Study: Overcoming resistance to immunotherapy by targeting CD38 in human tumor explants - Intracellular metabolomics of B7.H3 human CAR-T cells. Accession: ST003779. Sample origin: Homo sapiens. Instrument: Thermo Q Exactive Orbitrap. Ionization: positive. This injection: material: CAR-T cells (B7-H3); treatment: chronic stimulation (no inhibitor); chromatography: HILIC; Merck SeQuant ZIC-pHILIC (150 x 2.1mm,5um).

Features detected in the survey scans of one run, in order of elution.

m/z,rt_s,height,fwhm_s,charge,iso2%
289.073,452,5.4e5,20,-,-
387.104,452,3.7e5,14,-,-
301.032,452,3.1e5,23,-,-
323.107,452,3.1e5,22,-,-
212.113,452,2.9e5,12,-,-
786.163,452,2.8e5,8,-,-
99.055,452,2.5e5,64,-,-
150.103,453,1.3e6,15,-,-
381.137,453,6.2e5,23,-,-
121.076,453,5.5e5,17,-,-
113.035,453,4.7e5,6,-,-
153.090,453,4.3e5,14,-,-
246.061,453,3.7e5,23,-,-
276.196,453,3.3e5,79,-,-
389.032,453,2.6e5,13,-,-
169.061,455,1.2e6,22,-,-
227.055,455,5.6e5,21,-,-
261.061,455,3.7e5,24,-,-
307.040,455,3.7e5,15,-,-
154.061,455,3.5e5,16,-,-
107.061,455,3.3e5,19,-,-
300.056,455,2.8e5,10,-,-
575.130,455,2.7e5,23,-,-
123.044,456,2.0e6,14,-,-
123.079,456,2.0e6,16,-,-
114.092,456,2.0e6,105,-,-
148.087,456,1.8e6,16,1,-
236.073,456,5.6e5,13,-,-
129.092,456,5.4e5,15,-,-
192.116,456,3.7e5,12,-,-
192.099,456,3.7e5,8,-,-
149.095,456,2.6e5,12,-,-
222.113,456,2.4e5,72,-,-
367.050,457,1.4e6,23,1,-
147.044,457,1.1e6,14,-,-
144.096,457,9.6e5,14,-,-
122.072,457,8.2e5,21,-,-
202.181,457,6.3e5,124,-,-
303.082,457,5.9e5,21,-,-
444.151,457,5.2e5,12,-,-
101.069,457,4.2e5,14,-,-
178.144,457,3.7e5,17,-,-
121.065,457,3.5e5,8,-,-
138.103,457,3.3e5,14,-,-
454.178,458,1.6e6,12,1,-
119.049,458,1.1e6,15,-,-
206.090,458,6.8e5,16,-,-
150.076,458,6.4e5,20,-,-
287.135,458,4.7e5,31,-,-
256.139,458,3.8e5,9,-,-
256.051,458,3.5e5,9,-,-
191.111,458,2.9e5,63,-,-
173.082,459,9.8e5,14,-,-
255.981,459,5.0e5,14,-,-
164.082,459,3.5e5,24,-,-
214.108,459,3.4e5,17,-,-
172.080,459,3.2e5,13,-,-
173.137,459,2.9e5,75,-,-
290.269,459,2.4e5,65,-,-
229.155,460,1.5e6,14,-,-
140.082,460,9.9e5,17,-,-
230.066,460,8.5e5,19,-,-
233.135,460,3.6e5,12,-,-
190.051,460,3.5e5,66,-,-
326.124,460,3.5e5,17,-,-
101.071,460,2.9e5,23,-,-
467.180,460,2.5e5,10,-,-
137.071,462,1.8e6,31,-,-
146.081,462,9.4e5,14,-,-
152.048,462,7.7e5,202,-,-
194.093,462,6.4e5,25,-,-
128.071,462,6.2e5,14,-,-
194.113,462,4.0e5,10,-,-
136.062,462,3.9e5,61,-,-
286.062,462,3.3e5,27,-,-
111.092,462,2.6e5,35,-,-
341.098,462,2.4e5,60,-,-
153.066,463,8.3e5,22,-,-
182.093,463,6.3e5,37,-,-
172.061,463,5.9e5,34,-,-
112.112,463,4.3e5,97,-,-
139.018,463,3.0e5,60,-,-
193.109,463,2.5e5,7,-,-
366.140,464,4.2e5,22,-,-
301.053,464,3.2e5,29,-,-
344.134,465,1.1e6,20,-,-
168.069,465,8.9e5,81,-,-
319.064,465,3.7e5,25,-,-
134.081,465,2.6e5,32,-,-
131.082,465,2.5e5,39,-,-
170.129,466,2.1e6,24,1,-
200.103,466,6.9e5,27,-,-
136.087,467,4.1e5,28,-,-
240.098,467,3.9e5,45,-,-
197.045,467,3.8e5,24,-,-
162.102,467,3.6e5,13,-,-
90.092,467,3.1e5,37,-,-
156.139,467,2.4e5,57,-,-
133.061,467,2.4e5,19,-,-
285.071,469,2.8e5,26,-,-
206.103,470,1.7e6,22,1,-
201.051,470,1.0e6,20,-,-
153.114,470,7.8e5,21,-,-
172.116,470,6.3e5,201,-,-
308.088,470,5.2e5,20,-,-
328.124,470,5.0e5,13,-,-
302.135,470,4.5e5,32,-,-
215.103,470,3.2e5,32,-,-
294.082,470,2.9e5,16,-,-
385.136,470,2.4e5,14,-,-
163.110,471,9.8e5,12,-,-
170.045,471,2.5e5,29,-,-
274.140,472,9.7e5,13,-,-
154.057,472,4.9e5,12,-,-
184.206,472,2.7e5,76,-,-
296.124,472,2.5e5,60,-,-
162.118,473,1.3e6,7,-,-
257.027,473,8.4e5,13,-,-
233.113,473,8.2e5,32,-,-
251.988,473,4.8e5,34,-,-
377.119,473,3.6e5,20,-,-
102.092,473,3.0e5,14,-,-
263.124,474,1.5e6,14,1,-
209.060,474,7.5e5,13,-,-
191.103,474,6.3e5,22,-,-
162.124,474,3.7e5,13,-,-
231.061,474,3.2e5,22,-,-
197.975,475,2.7e5,29,-,-
318.080,475,2.4e5,12,-,-
236.014,477,2.4e6,34,-,-
449.040,477,3.5e5,27,-,-
390.104,477,3.2e5,41,-,-
296.086,477,3.1e5,23,-,-
172.024,477,2.5e5,24,-,-
141.066,478,1.9e6,24,-,-
379.122,478,3.5e5,10,-,-
262.129,478,2.5e5,17,-,-
277.089,479,4.4e5,12,-,-
216.098,479,3.6e5,45,-,-
186.096,479,2.4e5,42,-,-
123.055,480,5.5e5,54,-,-
250.051,480,5.4e5,58,-,-
203.053,480,3.1e5,14,-,-
202.071,481,1.3e6,16,-,-
273.120,481,7.6e5,34,1,-
222.097,481,7.1e5,24,-,-
318.130,481,5.2e5,14,-,-
275.101,481,2.9e5,23,-,-
277.041,481,2.6e5,32,-,-
254.114,482,3.6e5,28,-,-
319.114,482,2.8e5,44,-,-
240.108,484,3.5e5,9,-,-
212.165,484,2.5e5,80,-,-
329.062,485,1.3e6,10,-,-
276.119,485,1.3e6,14,-,-
292.114,485,1.1e6,13,-,-
194.118,485,9.0e5,163,-,-
211.012,485,8.5e5,14,-,-
261.121,485,4.7e5,61,-,-
385.128,485,4.7e5,12,-,-
218.114,485,4.4e5,37,-,-
285.120,485,4.0e5,29,-,-
105.074,485,3.8e5,63,-,-
236.064,485,3.6e5,12,-,-
169.098,485,3.6e5,26,-,-
304.151,485,3.3e5,15,-,-
197.056,485,2.5e5,43,-,-
212.085,485,2.4e5,20,-,-
173.056,486,2.4e6,14,1,-
207.098,486,3.7e5,16,-,-
337.115,486,2.6e5,23,-,-
351.044,487,4.9e5,9,-,-
148.097,488,6.3e5,17,-,-
951.046,488,3.7e5,16,-,-
272.125,488,2.7e5,24,-,-
249.108,489,1.8e6,32,1,-
192.087,489,5.8e5,15,-,-
297.120,489,2.9e5,22,-,-
130.087,489,2.9e5,21,-,-
951.156,489,2.8e5,23,-,-
195.113,489,2.5e5,15,-,-
198.089,491,2.0e6,10,1,-
192.077,492,3.3e5,17,-,-
225.124,492,2.3e5,68,-,-
159.077,493,8.2e5,16,-,-
328.106,493,4.9e5,12,-,-
950.935,493,4.5e5,24,-,-
202.083,493,3.3e5,12,-,-
106.086,494,2.1e6,21,-,-
358.125,494,1.2e6,39,-,-
245.077,494,1.1e6,21,1,-
123.041,494,6.4e5,68,-,-
419.164,494,5.1e5,10,-,-
267.109,494,4.4e5,12,-,-
164.067,494,3.5e5,59,-,-
314.085,494,3.2e5,13,-,-
244.129,494,2.4e5,22,-,-
149.027,495,1.9e6,10,-,-
158.093,495,7.6e5,14,-,-
234.097,495,6.2e5,17,-,-
